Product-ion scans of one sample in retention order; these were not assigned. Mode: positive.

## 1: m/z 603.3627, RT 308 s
• '97.1020' '12'
• '125.0962' '32'
• '135.0797' '14'
• '149.1085' '8'
• '153.0922' '21'
• '157.0840' '11'
• '165.0850' '9'
• '169.0828' '10'
• '171.1021' '48'
• '187.1116' '8'
• '189.1081' '12'
• '213.1127' '9'
• '219.0648' '10'
• '227.1274' '100'
• '228.1350' '21'
• '237.0803' '10'
• '245.1320' '8'
• '253.1412' '10'
• '275.1544' '11'
• '323.1854' '8'
• '379.2144' '13'
• '397.2194' '36'
• '398.2203' '12'
• '415.2339' '52'
• '416.2386' '16'
• '417.2233' '14'
• '429.2591' '8'
• '488.2645' '9'
• '545.3358' '8'
• '567.3172' '20'
• '585.3436' '8'
• '585.3589' '13'
• '586.3411' '10'
• '600.3637' '13'
• '601.2673' '8'
• '601.3613' '27'

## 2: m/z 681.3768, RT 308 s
• '107.0871' '23'
• '111.0822' '33'
• '121.1042' '25'
• '124.9949' '35'
• '125.0971' '43'
• '128.9317' '23'
• '133.1007' '25'
• '171.1026' '31'
• '184.0733' '67'
• '193.1162' '24'
• '195.0952' '32'
• '211.0913' '45'
• '227.1270' '28'
• '229.0417' '28'
• '235.1320' '24'
• '267.1174' '65'
• '267.1526' '34'
• '294.7009' '25'
• '349.2029' '36'
• '367.2179' '38'
• '393.2230' '26'
• '409.1271' '24'
• '417.2722' '36'
• '437.2111' '60'
• '438.2115' '39'
• '440.2426' '25'
• '493.2402' '100'
• '494.2533' '50'
• '506.2655' '29'
• '565.3716' '28'
• '617.6096' '24'
• '635.4048' '24'
• '661.3892' '26'
• '679.3507' '44'
• '679.4300' '37'
• '679.4849' '30'

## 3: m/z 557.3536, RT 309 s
• '64.9665' '38'
• '78.9037' '41'
• '95.0884' '39'
• '107.0856' '54'
• '109.0666' '40'
• '109.1021' '75'
• '117.0710' '45'
• '123.0945' '38'
• '125.0593' '41'
• '125.0963' '75'
• '150.1000' '50'
• '171.0995' '100'
• '173.1292' '50'
• '177.0834' '39'
• '189.1326' '47'
• '191.1123' '65'
• '200.1654' '42'
• '203.1063' '50'
• '205.0736' '40'
• '205.0964' '38'
• '225.0803' '62'
• '245.1858' '43'
• '251.0936' '38'
• '263.2106' '52'
• '295.1981' '49'
• '317.1734' '38'
• '335.1737' '41'
• '335.2060' '40'
• '345.2064' '48'
• '387.2506' '55'
• '445.2669' '40'
• '501.2931' '40'
• '503.3029' '38'
• '515.2897' '53'
• '555.3256' '44'
• '557.3476' '48'

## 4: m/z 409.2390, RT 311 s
• '58.9939' '86'
• '97.0681' '74'
• '99.0441' '68'
• '107.0991' '81'
• '108.9427' '76'
• '109.0984' '67'
• '119.0878' '78'
• '121.0970' '67'
• '129.1009' '69'
• '133.1128' '78'
• '143.0859' '79'
• '149.1253' '76'
• '171.1177' '76'
• '177.1371' '71'
• '182.0941' '65'
• '191.0716' '72'
• '192.0755' '69'
• '193.1132' '76'
• '199.1564' '65'
• '201.0476' '64'
• '206.0884' '71'
• '213.7695' '75'
• '215.1061' '81'
• '216.1457' '86'
• '216.9270' '71'
• '249.1466' '67'
• '265.0525' '68'
• '271.0858' '69'
• '297.1533' '71'
• '348.1871' '71'
• '355.2281' '67'
• '371.2321' '85'
• '377.2294' '68'
• '381.1870' '78'
• '385.1965' '71'
• '407.2301' '100'

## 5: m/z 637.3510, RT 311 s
• '109.1046' '65'
• '157.1061' '51'
• '175.8637' '46'
• '179.1064' '72'
• '191.1144' '45'
• '199.1437' '72'
• '211.0943' '66'
• '225.0899' '45'
• '225.1367' '49'
• '245.1389' '52'
• '247.0981' '54'
• '249.1399' '86'
• '269.1082' '48'
• '283.1660' '60'
• '321.1942' '100'
• '325.1976' '55'
• '327.1870' '44'
• '335.2122' '58'
• '337.2041' '52'
• '345.1676' '56'
• '349.2100' '45'
• '381.1950' '62'
• '389.2309' '56'
• '393.2237' '90'
• '419.2328' '49'
• '420.2485' '57'
• '449.2154' '63'
• '493.2766' '49'
• '497.6704' '44'
• '575.3525' '50'
• '577.3225' '46'
• '581.2649' '55'
• '621.3630' '50'
• '634.3694' '59'
• '635.3746' '92'
• '635.4243' '93'

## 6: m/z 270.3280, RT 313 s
• '91.0554' '22'
• '95.0471' '17'
• '96.0852' '15'
• '98.9759' '13'
• '106.1177' '17'
• '108.9944' '18'
• '115.0579' '12'
• '117.0718' '23'
• '128.0569' '14'
• '128.8345' '13'
• '132.9592' '14'
• '135.0887' '23'
• '136.9929' '22'
• '141.0680' '13'
• '142.0760' '17'
• '152.9033' '12'
• '155.1045' '16'
• '156.0918' '13'
• '156.1688' '16'
• '157.1844' '13'
• '158.0407' '13'
• '158.0732' '20'
• '158.1906' '100'
• '171.0397' '16'
• '172.0659' '13'
• '192.0949' '17'
• '209.1314' '13'
• '225.1756' '13'
• '262.8202' '19'
• '268.1566' '13'

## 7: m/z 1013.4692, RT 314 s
• '159.0824' '86'
• '173.1005' '57'
• '209.0797' '58'
• '211.0875' '52'
• '213.1397' '53'
• '217.0882' '59'
• '239.0868' '55'
• '252.1534' '53'
• '253.1690' '54'
• '373.1966' '70'
• '375.2701' '54'
• '391.2196' '58'
• '417.2781' '57'
• '423.3381' '52'
• '429.2174' '56'
• '453.2632' '61'
• '455.1703' '65'
• '496.2875' '70'
• '507.2229' '69'
• '509.3136' '70'
• '521.8420' '63'
• '530.3577' '72'
• '559.3241' '62'
• '563.3508' '56'
• '611.8108' '56'
• '686.4246' '62'
• '773.3273' '54'
• '893.3609' '71'
• '953.3961' '100'
• '954.4100' '70'
• '1009.5593' '56'
• '1010.5524' '77'
• '1010.5979' '63'
• '1011.4896' '70'
• '1011.5666' '75'
• '1011.6147' '90'

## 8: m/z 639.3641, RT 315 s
• '108.0927' '37'
• '120.0883' '22'
• '125.0955' '27'
• '129.0672' '31'
• '137.0186' '21'
• '139.1139' '25'
• '144.0907' '22'
• '145.1009' '21'
• '151.1125' '24'
• '167.0813' '29'
• '171.1008' '47'
• '184.2150' '21'
• '194.0845' '32'
• '195.1077' '22'
• '211.0936' '38'
• '220.1993' '20'
• '226.1077' '34'
• '227.1258' '24'
• '241.1518' '23'
• '267.1515' '26'
• '287.9195' '21'
• '297.1570' '23'
• '331.1903' '21'
• '371.1750' '22'
• '415.2175' '23'
• '422.2711' '21'
• '429.2469' '42'
• '437.2140' '66'
• '438.2142' '67'
• '440.2215' '23'
• '451.2336' '100'
• '452.2324' '49'
• '501.2797' '21'
• '595.3473' '23'
• '619.3485' '22'
• '637.3380' '42'

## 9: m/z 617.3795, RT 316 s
• '95.0832' '45'
• '107.0819' '81'
• '109.1006' '57'
• '117.0869' '47'
• '125.0980' '62'
• '131.0856' '67'
• '135.1197' '46'
• '137.0931' '51'
• '156.0794' '44'
• '175.1157' '60'
• '189.1107' '62'
• '213.1145' '58'
• '217.1440' '44'
• '219.0705' '57'
• '225.1099' '48'
• '227.1240' '89'
• '241.1423' '89'
• '255.1537' '46'
• '277.1794' '57'
• '279.1468' '49'
• '307.1498' '55'
• '333.2004' '100'
• '351.2118' '50'
• '384.2568' '44'
• '390.7156' '47'
• '397.2188' '57'
• '403.2474' '71'
• '411.2344' '49'
• '412.2349' '48'
• '415.2366' '66'
• '417.2125' '59'
• '429.2447' '84'
• '431.2641' '53'
• '581.3406' '61'
• '600.3562' '50'
• '615.3479' '72'

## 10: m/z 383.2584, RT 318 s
• '61.0895' '10'
• '105.0735' '11'
• '107.0477' '10'
• '107.0848' '11'
• '109.0284' '14'
• '119.0861' '10'
• '123.0592' '12'
• '129.9587' '11'
• '135.0332' '10'
• '143.8426' '10'
• '151.0695' '10'
• '151.1096' '13'
• '153.0229' '10'
• '154.0710' '11'
• '161.1217' '11'
• '165.0885' '100'
• '165.1334' '10'
• '168.0826' '15'
• '173.0900' '10'
• '181.1259' '22'
• '185.0769' '10'
• '192.1087' '10'
• '194.1315' '12'
• '195.0831' '11'
• '203.0679' '11'
• '205.1589' '10'
• '209.0538' '10'
• '235.1733' '12'
• '241.0526' '10'
• '245.1940' '15'
• '255.1336' '11'
• '263.1991' '11'
• '289.1865' '10'
• '293.2141' '10'
• '321.2052' '10'
• '341.1801' '10'

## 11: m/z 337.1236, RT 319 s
• '105.0345' '76'
• '133.0990' '46'
• '136.1748' '41'
• '139.0441' '37'
• '146.1485' '39'
• '147.9861' '53'
• '150.0595' '61'
• '150.9814' '43'
• '159.0798' '49'
• '159.1124' '43'
• '160.9874' '100'
• '161.9983' '47'
• '164.1178' '39'
• '165.0898' '37'
• '166.9937' '34'
• '175.1050' '33'
• '178.1283' '34'
• '179.0026' '36'
• '180.0230' '44'
• '181.0009' '42'
• '183.9989' '39'
• '186.1279' '45'
• '194.0926' '43'
• '197.0059' '82'
• '204.1375' '44'
• '215.0157' '37'
• '233.1405' '39'
• '246.0987' '50'
• '253.0318' '34'
• '273.2310' '36'
• '274.8341' '55'
• '313.1943' '45'
• '333.2085' '34'

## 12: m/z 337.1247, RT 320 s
• '71.9960' '26'
• '87.8971' '23'
• '105.0327' '100'
• '105.0693' '25'
• '122.9730' '21'
• '133.9883' '21'
• '137.0533' '26'
• '139.0042' '21'
• '147.0344' '24'
• '147.9888' '47'
• '149.0601' '34'
• '149.0985' '24'
• '150.0567' '21'
• '153.0212' '21'
• '160.9928' '54'
• '162.9886' '27'
• '163.0622' '21'
• '163.1155' '21'
• '165.0131' '25'
• '169.9853' '21'
• '179.0005' '21'
• '192.1085' '21'
• '197.0164' '28'
• '199.0693' '31'
• '201.0523' '23'
• '213.0867' '32'
• '215.0298' '23'
• '259.1224' '28'
• '267.1609' '22'
• '275.2100' '31'
• '277.2393' '32'
• '285.0548' '24'
• '285.1488' '25'
• '286.3253' '27'
• '307.1773' '46'
• '335.2166' '40'

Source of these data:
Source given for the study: LapTop
Instrument: maXis
Study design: 47 runs from 96-well plate positions, measured on a maXis instrument.
Title: LapTop v2
